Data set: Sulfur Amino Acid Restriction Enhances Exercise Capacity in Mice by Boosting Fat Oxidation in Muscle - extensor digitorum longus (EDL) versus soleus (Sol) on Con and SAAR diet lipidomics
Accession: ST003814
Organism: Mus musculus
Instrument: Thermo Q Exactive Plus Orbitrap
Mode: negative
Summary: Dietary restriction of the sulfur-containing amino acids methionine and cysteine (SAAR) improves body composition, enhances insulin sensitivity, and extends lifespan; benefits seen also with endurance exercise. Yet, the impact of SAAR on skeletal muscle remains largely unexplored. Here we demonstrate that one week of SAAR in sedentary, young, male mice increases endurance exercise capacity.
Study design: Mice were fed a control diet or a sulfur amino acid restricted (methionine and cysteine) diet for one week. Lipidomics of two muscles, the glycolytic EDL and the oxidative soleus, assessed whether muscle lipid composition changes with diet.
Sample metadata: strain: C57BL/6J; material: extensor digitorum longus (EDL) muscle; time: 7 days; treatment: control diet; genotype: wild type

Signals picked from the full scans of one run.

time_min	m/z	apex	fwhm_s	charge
16.69	952.707	7.0e5	10	1
16.69	810.680	5.2e5	8	1
16.69	753.569	4.1e5	8	1
16.69	928.662	1.9e5	10	1
16.69	836.681	1.8e5	8	1
16.69	668.578	1.1e5	13	-
16.69	856.688	1.0e5	8	-
16.71	667.553	2.3e5	13	-
16.71	829.698	1.3e5	10	-
16.71	896.720	9.7e4	7	-
16.71	867.674	9.0e4	6	-
16.71	703.696	8.9e4	11	-
16.71	904.619	8.1e4	8	-
16.73	889.718	5.7e5	10	1
16.73	864.670	5.2e5	10	1
16.73	830.607	9.3e4	6	-
16.76	735.697	3.2e5	11	1
16.76	695.595	1.4e5	13	-
16.76	632.599	9.6e4	10	-
16.78	887.723	4.3e5	10	-
16.78	738.664	1.1e5	10	-
16.78	301.217	1.1e5	172	-
16.78	719.616	7.9e4	17	-
16.80	900.715	4.5e5	10	1
16.80	565.520	4.2e5	28	1
16.80	687.191	3.6e5	10	1
16.80	595.578	3.6e5	8	1
16.80	876.670	2.8e5	7	1
16.80	765.197	1.8e5	10	1
16.80	668.622	1.4e5	7	-
16.80	731.730	1.3e5	8	-
16.80	840.689	1.0e5	8	-
16.80	744.287	9.1e4	39	-
16.83	800.617	3.2e5	11	1
16.83	712.647	1.9e5	15	-
16.83	755.581	1.1e5	24	-
16.85	537.489	2.3e5	10	-
16.85	826.635	2.0e5	10	1
16.85	703.592	1.5e5	38	-
16.85	847.814	9.5e4	39	1
16.85	699.479	8.1e4	63	-
16.85	754.586	7.9e4	53	-
16.87	611.526	3.1e5	8	1
16.87	638.610	2.5e5	8	-
16.87	758.648	1.3e5	21	-
16.87	961.735	1.3e5	25	-
16.87	893.663	1.0e5	20	1
16.90	848.677	2.9e5	7	1
16.90	742.989	9.3e4	31	-
16.90	295.228	8.8e4	78	-
16.90	833.796	8.3e4	10	-
16.92	780.583	2.6e5	11	-
16.92	666.604	1.8e5	8	-
16.92	758.963	1.5e5	31	-
16.92	904.869	1.2e5	7	-
16.92	704.595	8.1e4	17	-
16.92	509.494	8.0e4	8	-
16.94	928.701	3.0e5	21	1
16.94	631.508	2.3e5	11	1
16.94	876.842	1.4e5	7	-
16.94	962.737	8.3e4	13	-
16.97	806.598	4.0e5	11	1
16.97	521.530	3.5e5	35	1
16.97	449.436	2.6e5	13	1
16.97	652.588	2.4e5	8	1
16.97	749.589	1.9e5	8	1
16.97	699.559	1.8e5	8	-
16.97	930.887	1.7e5	10	1
16.97	892.695	1.2e5	18	-
16.97	786.633	1.1e5	15	-
16.97	640.633	9.0e4	21	-
16.99	549.561	6.0e5	39	1
16.99	884.720	2.9e5	8	1
16.99	902.855	2.2e5	10	1
16.99	916.701	1.7e5	11	-
16.99	707.246	1.4e5	7	-
16.99	706.047	1.2e5	7	-
16.99	732.633	9.7e4	8	-
16.99	727.571	9.6e4	6	-
17.01	529.462	6.2e5	10	1
17.01	637.542	3.1e5	11	1
17.01	860.674	1.4e5	7	-
17.04	789.770	2.5e5	13	1
17.04	639.632	1.5e5	41	-
17.04	758.969	1.3e5	11	1
17.04	850.634	1.2e5	10	-
17.04	747.479	1.2e5	14	2
17.04	735.398	1.0e5	6	-
17.04	664.627	8.8e4	13	-
17.04	745.744	8.6e4	28	-
17.04	941.710	7.9e4	11	1
17.06	657.524	1.4e5	10	-
17.08	901.741	1.2e5	8	1
17.11	917.708	4.6e5	15	1
17.11	559.453	2.2e5	20	1
17.11	914.730	2.0e5	10	1
17.11	829.801	1.8e5	13	1
17.11	890.685	1.5e5	8	-
17.11	690.643	1.4e5	10	-
17.11	752.676	1.3e5	13	1
17.11	967.881	1.0e5	80	1
17.11	814.633	7.9e4	7	-
17.13	711.558	7.5e5	8	1
17.13	683.640	4.3e5	10	-
17.13	573.468	3.9e5	41	1
17.13	731.584	2.3e5	8	1
17.13	729.712	1.1e5	11	-
17.13	577.556	1.0e5	28	-
17.15	726.664	3.5e5	11	-
17.15	723.480	1.6e5	34	2
17.15	575.577	1.5e5	13	1
17.15	784.625	8.5e4	6	-
17.15	817.582	8.0e4	99	-
17.18	707.584	3.3e5	11	1
17.18	653.469	1.4e5	7	-
17.18	407.187	1.0e5	164	-
17.18	904.701	9.7e4	10	-
17.20	738.662	1.5e5	10	-
17.20	780.392	9.4e4	11	-
17.20	527.447	8.8e4	7	-
17.23	634.614	7.6e5	10	1
17.23	995.788	1.8e5	144	-
17.23	894.370	1.7e5	13	1
17.23	905.706	9.1e4	11	-
17.25	759.759	7.8e5	10	1
17.25	679.636	4.1e5	20	1
17.25	990.628	1.9e5	13	1
17.25	825.640	1.8e5	11	-
17.25	760.284	1.4e5	13	1
17.25	597.583	1.1e5	24	-
17.25	822.757	1.0e5	7	-
17.25	994.793	9.4e4	95	-
17.27	720.652	4.7e5	10	1
17.27	963.748	1.1e5	18	-
17.30	943.725	5.7e5	14	1
17.30	966.763	2.4e5	97	-
17.30	713.569	1.3e5	15	-
17.30	933.688	1.3e5	11	1
17.30	919.679	1.1e5	14	1
17.30	591.572	9.5e4	49	-
17.30	564.581	8.2e4	10	-
17.32	594.583	7.6e5	8	1
17.32	906.672	2.0e5	11	1
17.32	731.729	8.7e4	20	-
17.32	615.550	8.5e4	38	-
17.34	748.989	1.2e5	48	-
17.34	946.698	1.0e5	18	-
17.34	463.452	9.8e4	15	-
17.37	893.708	1.7e5	15	1
17.37	887.643	1.3e5	11	-
17.37	697.564	1.1e5	8	-
17.37	773.775	8.7e4	7	-
17.37	585.438	8.5e4	6	-
17.37	989.764	8.3e4	18	-
17.39	828.650	6.2e5	11	1
17.39	809.610	2.8e5	17	1
17.39	827.622	1.2e5	10	-
17.39	718.315	8.3e4	41	-
17.41	748.407	8.8e4	6	-
17.44	696.652	2.3e5	6	1
17.44	911.819	1.3e5	14	1
17.44	760.274	1.2e5	11	-
17.44	476.338	1.1e5	56	-
17.44	572.455	8.3e4	8	-
17.44	303.233	8.0e4	32	-
17.46	969.739	5.0e5	15	1
17.46	724.487	2.4e5	38	2
17.46	729.616	2.3e5	190	-
17.46	783.698	1.7e5	10	1
17.46	742.985	1.3e5	11	1
17.46	759.960	1.2e5	11	-
17.46	770.689	1.0e5	8	-
17.48	666.641	4.7e5	8	1
17.48	565.521	1.8e5	11	1
17.48	631.546	1.1e5	6	-
17.48	683.609	8.9e4	10	-
17.50	919.724	8.0e5	13	1
17.50	577.593	6.1e5	41	1
17.50	639.557	2.2e5	10	1
17.50	895.680	1.5e5	13	1
17.50	945.696	9.4e4	10	-
17.50	904.872	8.9e4	6	-
17.50	992.814	7.9e4	55	-
17.53	692.657	4.1e5	13	1
17.53	758.959	2.3e5	11	-
17.53	808.612	1.8e5	8	-
17.53	790.612	1.6e5	10	1
17.53	748.486	1.5e5	42	-
17.53	735.397	1.0e5	6	1
17.55	734.669	2.2e5	10	-
17.55	831.817	2.0e5	13	1
17.55	811.621	8.1e4	17	-
17.57	762.510	1.4e5	15	-
17.60	459.327	4.9e5	218	-
17.60	871.849	1.4e5	11	1
17.60	767.688	1.0e5	106	-
17.60	737.643	8.9e4	11	-
17.60	924.699	8.7e4	11	-
17.62	822.641	3.5e5	11	-
17.62	563.577	2.8e5	48	1
